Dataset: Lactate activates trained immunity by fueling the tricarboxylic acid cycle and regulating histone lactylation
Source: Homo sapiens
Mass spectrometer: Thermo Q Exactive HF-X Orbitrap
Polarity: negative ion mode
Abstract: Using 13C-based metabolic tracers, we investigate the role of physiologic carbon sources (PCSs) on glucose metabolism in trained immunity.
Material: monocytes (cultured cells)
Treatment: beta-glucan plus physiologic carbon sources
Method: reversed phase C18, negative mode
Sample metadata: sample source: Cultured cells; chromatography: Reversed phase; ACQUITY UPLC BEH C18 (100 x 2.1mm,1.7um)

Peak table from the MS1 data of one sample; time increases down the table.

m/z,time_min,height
122.025,0.06,5.7e4
154.947,0.07,9.3e4
145.051,0.07,1.3e4
75.009,0.09,1.2e5
112.052,0.10,9.8e4
122.025,0.11,5.9e4
239.871,0.12,5.0e4
140.986,0.12,4.9e4
112.986,0.14,5.3e4
154.948,0.15,8.8e4
88.988,0.15,4.8e4
75.009,0.15,1.3e5
112.052,0.17,1.0e5
96.970,0.17,3.0e4
102.949,0.20,4.1e4
145.051,0.20,1.3e4
140.986,0.21,5.2e4
112.052,0.22,9.8e4
75.009,0.23,1.2e5
154.947,0.23,8.9e4
94.981,0.25,1.1e5
146.961,0.25,4.7e4
112.986,0.26,4.9e4
112.052,0.27,1.0e5
145.051,0.27,1.1e4
122.025,0.30,5.3e4
75.009,0.31,1.4e5
112.052,0.31,1.1e5
112.986,0.31,4.9e4
145.051,0.31,1.0e4
102.949,0.32,4.2e4
112.986,0.37,5.2e4
112.052,0.39,9.8e4
154.947,0.39,8.1e4
140.986,0.39,5.0e4
154.947,0.39,8.6e4
145.051,0.39,1.2e4
214.949,0.40,1.3e4
145.051,0.43,1.2e4
94.981,0.43,1.1e5
